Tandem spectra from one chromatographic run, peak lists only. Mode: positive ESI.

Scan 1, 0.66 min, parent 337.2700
mz	relative abundance
107.048	15
114.036	5
122.059	3
126.038	3
128.055	5
133.029	3
135.043	4
136.075	2
143.063	5
148.074	2
160.042	20
163.086	6
166.087	2
174.056	6
189.068	48
191.079	3
201.071	2
211.057	3
229.063	12
273.055	2
277.099	5
295.111	4
305.094	6
321.090	3
323.106	100
324.109	5
335.256	3
337.270	5

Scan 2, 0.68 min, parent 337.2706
mz	relative abundance
107.049	13
111.090	3
114.037	9
115.018	3
126.038	6
128.051	6
133.026	3
136.077	3
141.046	3
143.062	5
160.043	25
163.087	11
174.055	5
189.069	50
190.073	4
191.082	5
201.068	3
211.054	3
229.065	9
231.073	3
277.099	4
295.110	15
305.093	10
321.088	6
323.106	100
324.105	3
335.255	3
337.270	8

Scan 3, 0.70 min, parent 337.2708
mz	relative abundance
107.048	17
114.035	7
121.065	2
122.056	4
126.037	3
128.053	3
133.028	3
143.066	4
160.043	12
163.088	6
164.073	3
172.041	2
174.057	4
188.056	2
189.069	52
191.080	4
201.066	4
211.051	3
229.065	10
243.108	3
277.099	4
295.112	10
305.095	6
321.092	3
323.105	100
324.102	5
335.251	2
337.271	6

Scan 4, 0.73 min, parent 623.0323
mz	relative abundance
189.070	19
269.940	40
288.932	24
289.945	26
290.000	22
292.920	26
309.946	23
310.934	19
323.102	19
331.951	21
351.962	35
352.943	29
373.960	19
393.975	44
395.970	29
413.976	57
415.970	19
416.962	45
455.981	29
457.978	33
475.997	37
477.986	21
539.999	100
558.023	40
623.028	85

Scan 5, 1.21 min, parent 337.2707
mz	relative abundance
107.049	20
108.054	3
114.036	8
115.019	4
126.036	5
128.053	4
133.027	3
133.056	3
136.079	5
143.065	7
159.060	3
160.042	23
163.087	13
164.071	3
174.056	4
178.034	4
189.069	62
191.080	5
201.069	4
203.078	3
211.055	3
229.064	13
277.097	7
295.112	9
305.093	4
321.087	8
323.106	100
337.272	10

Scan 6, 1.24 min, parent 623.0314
mz	relative abundance
123.994	18
125.993	23
168.003	14
245.936	14
247.934	22
252.931	15
269.939	16
274.931	19
289.940	19
292.926	21
329.955	24
351.961	27
373.965	11
391.970	13
393.970	40
413.974	16
415.969	21
455.985	55
457.976	19
475.990	30
477.989	37
494.007	13
540.002	100
541.004	20
558.014	22
559.021	14
602.015	13
623.032	52

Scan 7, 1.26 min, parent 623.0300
mz	relative abundance
204.977	32
267.939	41
274.932	28
323.108	37
331.956	55
336.943	33
393.964	64
413.976	52
455.994	51
475.992	98
477.988	93
493.998	50
540.000	69
558.013	84
623.031	100

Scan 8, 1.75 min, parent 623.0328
mz	relative abundance
227.992	14
265.939	12
269.933	23
285.954	13
290.926	19
329.950	21
331.952	55
351.961	16
353.960	12
393.970	26
395.964	13
413.975	32
415.980	14
455.989	23
457.979	15
475.992	39
477.983	57
495.991	14
540.010	52
541.007	13
558.018	32
623.032	100

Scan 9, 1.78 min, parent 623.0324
mz	relative abundance
208.967	19
274.947	14
287.944	24
290.923	21
291.934	21
310.051	15
331.954	15
351.956	19
373.960	16
393.967	21
413.975	19
455.987	35
457.977	22
475.991	21
477.985	39
540.004	83
541.011	22
558.008	34
623.034	100

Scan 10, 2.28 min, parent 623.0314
mz	relative abundance
232.920	16
250.912	12
267.931	20
269.940	12
289.940	17
290.920	13
291.940	12
331.955	18
333.943	25
336.944	21
349.960	17
351.970	35
353.954	19
373.965	19
393.968	38
394.974	21
413.982	32
414.965	15
415.976	35
455.987	21
475.994	47
477.986	28
478.988	14
540.003	42
541.020	14
558.014	25
602.030	15
623.028	100

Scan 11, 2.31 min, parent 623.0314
mz	relative abundance
125.994	31
204.971	33
247.928	18
269.932	27
272.980	21
274.935	25
309.951	31
329.960	21
331.951	34
333.946	24
351.962	36
411.980	26
413.977	55
415.966	44
455.985	71
456.991	21
475.992	23
477.990	21
540.005	97
558.020	57
623.031	100

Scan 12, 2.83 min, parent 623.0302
mz	relative abundance
168.004	20
227.987	18
248.977	37
289.939	37
351.954	28
353.951	22
391.972	24
393.972	31
415.972	31
455.991	47
457.976	19
475.997	44
477.990	64
540.009	67
540.994	15
559.046	17
603.028	16
623.027	100

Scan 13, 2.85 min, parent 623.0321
mz	relative abundance
125.987	18
190.977	18
333.952	11
351.952	12
393.973	14
395.960	12
455.988	24
475.993	28
477.992	17
540.010	43
558.015	36
623.031	100

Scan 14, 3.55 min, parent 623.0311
mz	relative abundance
185.102	46
206.965	34
233.124	36
246.113	34
247.931	59
287.948	54
311.946	54
317.153	55
340.128	47
353.958	49
355.171	46
362.171	36
371.972	62
393.971	85
455.989	75
457.992	52
477.988	65
494.005	47
496.004	52
540.004	100
541.003	44
558.023	47
560.009	69
621.304	35
623.031	83

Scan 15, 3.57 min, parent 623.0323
mz	relative abundance
160.038	35
169.139	24
183.112	23
204.087	31
255.091	24
256.170	22
263.070	39
269.936	38
291.945	25
329.956	27
331.961	25
393.969	37
415.974	28
457.977	39
475.992	31
477.992	32
540.005	84
558.013	28
623.036	100

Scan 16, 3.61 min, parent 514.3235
mz	relative abundance
120.081	5
136.079	6
152.105	5
163.085	5
187.108	100
187.146	13
188.109	12
197.129	11
198.129	5
202.087	4
215.141	9
222.045	4
229.156	6
286.097	3
300.191	22
301.194	5
309.089	4
309.177	5
310.089	3
310.213	11
329.227	5
367.090	6
401.236	3
425.264	4
432.292	3
493.151	3
496.320	3
514.326	21

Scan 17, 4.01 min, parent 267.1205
mz	relative abundance
105.074	9
148.596	6
151.044	7
161.603	5
176.620	6
195.635	6
267.120	100

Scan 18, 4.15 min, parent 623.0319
mz	relative abundance
116.070	28
166.084	16
195.139	25
204.972	25
207.980	18
212.920	25
248.970	17
268.927	18
289.944	24
291.940	24
299.153	16
303.127	22
331.950	33
349.966	22
373.963	32
391.982	18
393.966	29
415.975	22
475.165	58
475.997	31
476.183	38
477.994	40
540.006	54
623.032	100

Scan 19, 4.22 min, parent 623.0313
mz	relative abundance
281.126	17
287.943	16
289.943	27
299.141	23
331.955	17
333.952	35
351.962	28
393.970	65
403.169	28
415.972	16
455.994	49
475.168	34
475.992	28
476.177	37
477.988	18
540.006	100
558.023	20
623.036	47

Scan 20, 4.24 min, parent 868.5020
mz	relative abundance
213.159	2
226.119	3
229.118	3
328.161	2
868.503	100

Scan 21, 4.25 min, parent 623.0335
mz	relative abundance
165.077	26
248.982	26
299.138	74
300.147	54
331.953	35
332.951	26
333.059	46
351.966	33
352.941	39
373.972	39
393.972	94
413.975	48
414.969	25
455.982	47
475.171	58
475.993	38
476.179	36
477.987	67
540.004	100
541.009	46
558.016	85
623.028	100

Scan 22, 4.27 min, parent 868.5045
mz	relative abundance
227.104	2
361.107	2
497.286	2
868.504	100

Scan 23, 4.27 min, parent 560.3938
mz	relative abundance
133.092	4
207.110	5
229.154	8
398.340	3
560.396	100

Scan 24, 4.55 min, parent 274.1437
mz	relative abundance
105.069	12
112.074	8
115.055	23
119.048	6
123.044	14
133.064	12
134.064	5
143.049	15
147.042	29
150.094	6
151.096	11
161.058	20
162.064	5
171.045	22
173.063	4
189.054	77
190.058	5
274.144	100

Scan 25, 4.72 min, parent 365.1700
mz	relative abundance
173.079	2
329.193	4
331.156	4
346.192	3
363.172	3
363.292	4
365.170	100

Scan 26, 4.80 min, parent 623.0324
mz	relative abundance
124.084	30
184.968	23
204.086	82
269.938	23
269.996	25
287.135	38
289.938	43
290.926	33
301.146	27
331.958	43
373.961	29
394.964	27
413.978	46
455.983	34
456.991	28
475.990	57
477.994	53
540.005	63
541.003	24
553.234	23
558.018	38
621.217	31
621.309	30
623.034	100

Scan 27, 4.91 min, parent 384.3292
mz	relative abundance
105.069	3
109.105	2
119.085	3
123.124	2
124.078	1
133.103	2
135.116	2
147.078	5
147.113	2
149.128	3
158.101	2
161.133	4
240.098	2
281.163	2
302.284	2
323.158	2
330.270	2
348.290	15
349.292	6
365.261	3
365.315	100
366.320	30
367.320	9
369.212	2
382.308	2
384.331	4

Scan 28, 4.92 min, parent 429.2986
mz	relative abundance
107.086	65
143.085	54
271.204	62
288.126	100
310.238	73
379.308	47

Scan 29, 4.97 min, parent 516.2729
mz	relative abundance
105.067	4
133.100	4
162.112	100
163.117	8
185.135	7
189.086	9
313.156	13
400.328	6
457.200	8
516.270	14

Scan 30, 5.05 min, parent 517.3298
mz	relative abundance
95.084	7
109.099	7
130.086	13
144.101	9
232.074	6
235.205	4
253.218	5
337.238	8
338.229	4
417.329	5
430.300	4
487.203	5
496.272	5
498.263	3
515.297	7
517.330	100

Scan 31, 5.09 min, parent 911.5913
mz	relative abundance
129.089	7
159.121	9
173.132	9
175.148	6
213.161	12
215.183	9
227.176	8
241.192	10
248.129	5
253.196	8
259.203	9
303.233	5
323.273	8
357.275	12
358.282	8
367.299	17
385.309	100
386.311	41
387.316	6
403.320	47
404.320	20
405.323	6
421.330	28
422.331	5
439.342	21
813.628	13
831.631	10
911.583	6

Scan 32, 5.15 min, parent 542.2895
mz	relative abundance
103.036	4
162.111	100
163.116	4
164.115	3
200.040	4
253.196	3
339.175	3
483.213	13
484.215	3
522.360	3
542.288	23

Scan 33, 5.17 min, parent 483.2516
mz	relative abundance
121.099	6
149.134	6
162.112	100
163.116	6
289.162	6
290.233	8
355.260	8
383.334	8
401.336	9
409.263	8
409.758	6
424.182	11
431.314	10
437.291	6
465.818	9
468.313	6
483.250	21

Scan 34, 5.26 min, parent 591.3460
mz	relative abundance
105.073	4
117.070	5
130.087	11
144.104	10
157.108	6
159.119	4
190.140	5
204.122	5
211.147	8
243.151	4
253.193	6
274.112	5
343.160	5
412.234	5
475.341	6
547.350	6
575.373	6
576.380	4
591.345	100

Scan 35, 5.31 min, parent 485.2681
mz	relative abundance
107.083	10
162.112	100
163.117	7
227.146	6
426.200	8
485.268	42

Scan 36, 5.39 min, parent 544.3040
mz	relative abundance
95.086	2
103.037	5
123.117	2
144.007	2
145.052	2
162.020	3
162.112	100
163.114	12
195.115	2
222.188	3
275.189	2
280.173	5
282.173	2
341.189	5
342.195	3
383.204	3
485.229	9
486.231	3
487.226	2
541.207	3
542.227	2
544.301	20

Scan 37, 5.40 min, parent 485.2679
mz	relative abundance
103.038	4
103.096	2
121.100	3
131.087	3
133.099	2
135.115	3
157.088	2
161.132	2
162.112	100
163.114	5
173.129	2
185.132	2
252.182	2
278.155	3
324.164	6
325.160	2
341.246	2
342.170	2
413.303	4
414.311	2
426.194	11
427.198	4
431.312	4
485.266	17

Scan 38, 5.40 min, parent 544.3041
mz	relative abundance
103.035	3
144.101	4
162.111	100
163.115	10
164.120	4
187.141	2
280.173	4
341.190	7
342.191	3
365.268	3
383.195	4
485.232	4
506.325	4
507.341	2
544.304	23

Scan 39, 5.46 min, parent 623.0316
mz	relative abundance
125.991	28
245.935	41
287.940	41
289.943	55
290.927	48
292.930	30
329.964	28
331.953	66
393.969	87
395.970	34
413.974	30
415.974	34
455.997	94
475.993	80
477.991	72
540.000	100
540.975	28
558.018	98

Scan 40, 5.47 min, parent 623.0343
mz	relative abundance
287.948	43
289.937	68
290.925	29
316.285	32
331.953	42
333.948	36
351.958	36
369.152	30
393.967	100
415.972	38
455.983	30
475.990	66
477.990	98
519.995	31
540.007	91
540.084	47
558.012	81
623.033	98

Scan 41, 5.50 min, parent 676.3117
mz	relative abundance
223.126	5
503.241	9
504.244	8
562.256	31
562.325	7
563.262	22
564.264	8
676.312	100

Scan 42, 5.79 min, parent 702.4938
mz	relative abundance
95.087	3
119.084	3
123.115	2
226.254	3
240.268	7
247.141	2
252.270	6
253.270	3
270.279	47
271.281	10
272.282	1
288.289	100
289.292	31
290.294	4
415.210	5
437.194	4
702.498	10

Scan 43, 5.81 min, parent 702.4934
mz	relative abundance
240.269	9
252.268	6
270.280	31
271.286	13
288.290	100
289.293	18
318.296	5
415.217	4
437.190	7
699.359	4
702.501	11

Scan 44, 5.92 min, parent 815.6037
mz	relative abundance
135.119	5
145.103	4
159.118	4
163.062	3
201.163	3
209.132	4
214.165	4
227.143	5
229.158	5
259.167	10
275.195	4
319.243	7
320.244	5
337.255	17
338.253	7
357.280	10
358.277	7
369.278	91
370.281	28
371.282	7
375.286	3
387.289	100
388.292	24
405.301	23
406.303	7
423.311	12
424.314	5
815.598	6

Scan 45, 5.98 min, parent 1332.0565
mz	relative abundance
459.345	100
460.288	4
460.349	30
461.344	4
477.346	5
895.697	18
896.703	9
897.703	4

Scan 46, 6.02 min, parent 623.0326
mz	relative abundance
165.090	100
269.941	40
274.937	45
289.947	36
291.931	39
309.951	42
331.952	56
351.960	46
371.977	32
391.972	36
393.971	49
415.972	51
456.001	51
475.995	30
477.989	75
540.005	91
558.022	63
623.030	74

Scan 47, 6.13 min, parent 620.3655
mz	relative abundance
337.266	27
371.961	26
393.970	25
540.003	100
558.018	42

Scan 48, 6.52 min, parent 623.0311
mz	relative abundance
155.007	96
204.974	21
211.035	23
302.304	32
303.308	25
324.287	68
325.296	25
531.258	22
540.009	100
541.012	28
558.015	42
605.288	29
623.036	60

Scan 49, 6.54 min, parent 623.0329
mz	relative abundance
137.001	24
155.010	57
204.972	43
211.036	60
290.929	35
291.934	28
324.285	28
334.940	26
351.962	40
373.962	24
393.966	100
415.969	36
455.991	65
475.996	48
477.991	56
540.005	61
558.023	73
605.282	29
623.033	32

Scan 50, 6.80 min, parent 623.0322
mz	relative abundance
122.060	43
155.011	24
165.090	80
174.059	36
189.071	35
211.034	30
247.934	23
288.929	23
289.944	22
323.099	38
331.952	37
353.962	30
393.974	47
394.959	31
411.975	34
427.349	28
445.368	22
455.998	54
475.993	23
477.987	62
540.003	100
541.007	22
558.015	45
604.381	26
623.030	72

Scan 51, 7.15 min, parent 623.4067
mz	relative abundance
137.133	12
142.937	15
165.090	95
166.090	16
172.941	18
174.058	18
179.114	12
267.943	11
290.929	15
331.955	13
332.951	13
349.960	10
413.978	33
415.970	21
427.357	100
428.359	42
455.995	14
476.001	16
477.993	25
539.263	17
540.004	19
557.283	14
558.015	24
602.042	18
605.403	17

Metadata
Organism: Homo sapiens
Mass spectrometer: maXis
Study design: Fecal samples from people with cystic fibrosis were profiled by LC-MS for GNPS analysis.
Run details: material: feces; clinical group: cystic fibrosis
Study: CF Fecal study
